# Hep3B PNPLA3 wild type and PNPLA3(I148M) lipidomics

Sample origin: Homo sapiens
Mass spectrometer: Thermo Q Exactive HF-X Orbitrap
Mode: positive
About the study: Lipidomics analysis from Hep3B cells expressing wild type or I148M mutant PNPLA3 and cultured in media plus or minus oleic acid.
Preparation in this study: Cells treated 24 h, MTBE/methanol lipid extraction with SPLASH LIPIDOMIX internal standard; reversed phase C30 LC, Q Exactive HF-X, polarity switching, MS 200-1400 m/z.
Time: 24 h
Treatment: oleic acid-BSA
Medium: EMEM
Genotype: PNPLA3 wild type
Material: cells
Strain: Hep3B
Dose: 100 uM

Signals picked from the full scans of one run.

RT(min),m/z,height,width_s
21.98,961.806,2.0e6,5
21.98,240.219,1.1e6,4
21.98,556.442,1.0e6,197
21.98,352.246,9.2e5,165
21.98,394.353,8.9e5,121
21.98,743.678,7.1e5,191
21.98,686.656,7.0e5,18
21.98,240.477,6.7e5,5
21.98,1626.512,6.7e5,5
21.99,661.612,7.2e6,8
21.99,371.368,2.0e6,4
21.99,1310.253,1.8e6,4
21.99,633.581,1.1e6,6
21.99,584.473,8.7e5,204
21.99,715.659,7.8e5,5
21.99,688.520,7.8e5,105
21.99,639.582,7.6e5,130
22.01,682.654,7.3e6,192
22.01,1321.249,2.5e6,4
22.01,658.596,1.6e6,191
22.01,1335.265,1.5e6,4
22.01,1295.233,1.4e6,5
22.01,551.503,1.4e6,3
22.01,1877.740,1.3e6,6
22.01,713.654,1.2e6,32
22.01,1599.494,8.4e5,5
22.01,684.658,6.0e5,6
22.01,659.513,5.5e5,30
22.02,707.605,1.2e6,195
22.02,1017.878,1.2e6,6
22.02,1715.558,8.1e5,4
22.02,943.292,7.0e5,7
22.04,777.651,1.1e6,4
22.04,778.655,9.7e5,4
22.04,1717.566,7.0e5,4
22.04,1006.859,5.7e5,5
22.04,1050.942,5.6e5,9
22.04,727.670,4.8e5,45
22.05,468.389,6.5e5,192
22.07,990.905,4.1e6,6
22.07,955.808,2.2e6,9
22.07,1027.909,7.5e5,4
22.07,681.595,7.2e5,19
22.07,935.772,6.8e5,5
22.07,916.869,6.8e5,5
22.07,383.330,6.0e5,11
22.08,1038.940,5.4e6,8
22.08,1064.957,3.9e6,9
22.08,635.597,2.5e6,5
22.08,759.672,2.1e6,195
22.08,1851.725,7.4e5,6
22.08,786.600,7.2e5,24
22.08,734.680,6.9e5,4
22.08,575.503,6.3e5,7
22.08,1025.930,6.1e5,14
22.10,607.566,1.1e6,4
22.10,760.692,8.3e5,11
22.10,1048.925,6.5e5,4
22.10,579.534,5.7e5,9
22.10,732.549,5.5e5,185
22.11,913.819,3.1e6,5
22.11,929.791,8.4e5,4
22.11,549.487,6.7e5,5
22.11,1051.947,5.0e5,12
22.13,1005.883,3.2e6,5
22.13,1027.944,2.2e6,6
22.13,1056.951,1.4e6,5
22.13,1021.856,1.0e6,4
22.13,1024.925,7.9e5,11
22.13,537.535,7.5e5,193
22.13,890.854,5.3e5,4
22.14,663.640,7.1e5,25
22.16,979.866,3.1e6,8
22.16,1295.234,1.9e6,4
22.16,1030.936,1.5e6,8
22.16,429.372,5.0e5,17
22.17,1361.281,1.1e6,4
22.17,995.839,9.5e5,8
22.19,953.850,1.0e6,9
22.20,1090.973,2.6e6,6
22.20,1026.941,1.5e6,12
22.20,1004.923,5.2e5,7
22.22,876.801,6.3e6,4
22.22,874.786,2.5e6,4
22.22,850.785,2.3e6,4
22.22,848.769,2.1e6,4
22.22,930.847,1.8e6,4
22.22,969.899,9.5e5,6
22.22,822.753,8.0e5,4
22.22,907.772,6.7e5,3
22.22,900.801,6.2e5,4
22.22,824.768,5.3e5,15
22.22,996.844,5.3e5,7
22.23,675.627,8.1e5,11
22.23,371.315,5.0e5,30
22.25,918.884,2.4e6,6
22.26,1380.247,3.2e6,6
22.26,1047.982,3.1e6,5
22.26,243.211,1.7e6,5
22.26,215.179,1.4e6,5
22.26,752.691,1.4e6,5
22.26,273.257,9.0e5,5
22.26,942.884,9.0e5,4
22.26,247.242,8.6e5,5
22.26,259.242,8.5e5,5
22.26,1005.857,8.5e5,26
22.26,233.226,8.3e5,4
22.26,725.608,7.9e5,20
22.26,229.195,7.3e5,5
22.26,371.434,6.3e5,5
22.26,367.285,5.5e5,5
22.26,201.164,5.3e5,5
22.26,1396.226,4.9e5,5
22.26,724.514,4.9e5,19
22.28,746.658,3.5e6,184
22.28,1349.280,2.3e6,5
22.28,725.687,2.0e6,65
22.28,723.678,1.9e6,6
22.28,1358.270,1.7e6,5
22.28,619.602,1.5e6,6
22.28,338.341,1.4e6,199
22.28,257.226,1.3e6,5
22.28,287.273,1.2e6,5
22.28,679.635,9.5e5,23
22.28,256.263,8.0e5,190
22.28,219.210,7.8e5,4
22.28,452.394,7.5e5,193
22.28,681.483,7.4e5,19
22.28,217.195,6.9e5,4
22.28,203.179,5.7e5,5
22.29,892.868,5.2e6,5
22.29,1401.311,2.1e6,7
22.29,722.681,1.7e6,5
22.29,593.588,7.8e5,7
22.31,748.696,4.3e6,5
22.31,1693.576,2.2e6,5
22.31,282.279,1.1e6,193
22.31,1005.551,1.0e6,5
22.31,1024.461,9.4e5,5
22.31,1699.531,7.9e5,5
22.31,290.269,7.5e5,26
22.31,1006.541,6.8e5,6
22.31,743.640,6.0e5,26
22.31,1028.912,5.2e5,16
22.31,253.738,4.8e5,4
22.32,1070.967,5.8e6,5
22.32,922.878,5.1e6,5
22.32,1035.871,4.0e6,5
22.32,715.660,3.8e6,5
22.32,1056.987,1.9e6,5
22.32,1055.970,9.7e5,5
22.32,214.415,9.4e5,9
22.32,546.285,8.0e5,27
22.32,1667.556,7.9e5,6
22.32,1025.480,7.3e5,6
22.32,253.730,6.5e5,4
22.32,231.093,5.9e5,38
22.32,1054.973,5.4e5,6
22.32,1036.926,5.4e5,4
22.34,1985.837,1.6e6,4
22.34,605.548,5.3e5,7
22.35,1044.952,5.9e6,11
22.35,1040.956,4.3e6,14
22.35,668.617,1.7e6,186
22.35,577.519,1.6e6,6
22.35,704.630,1.5e6,226
22.35,988.805,1.4e6,11
22.35,866.852,1.2e6,6
22.35,719.649,1.2e6,188
22.35,1959.817,1.2e6,4
22.35,702.538,9.2e5,202
22.35,1746.605,7.3e5,6
22.37,980.884,6.0e5,9
22.38,383.367,1.2e6,8
22.38,273.185,1.0e6,41
22.38,1351.290,5.5e5,7
22.40,1427.328,2.0e6,10
22.40,628.499,7.9e5,192
22.40,1363.295,7.9e5,6
22.40,1616.531,7.7e5,6
22.40,259.242,5.6e5,4
22.41,1975.881,5.2e6,4
22.41,800.727,4.8e6,5
22.41,670.649,4.1e6,5
22.41,1328.219,2.6e6,5
22.41,1306.239,1.9e6,5
22.41,1641.542,1.6e6,5
22.41,1980.840,9.1e5,4
22.41,1454.346,7.9e5,7
22.41,287.273,6.8e5,4
22.41,215.179,6.5e5,4
22.41,739.572,6.2e5,38
22.41,999.099,6.2e5,9
22.43,989.808,1.1e6,10
22.43,1646.495,7.2e5,5
22.43,403.232,7.0e5,9
22.43,247.227,4.9e5,10
22.45,689.643,4.5e6,7
22.45,1009.855,3.7e6,10
22.45,603.534,2.4e6,5
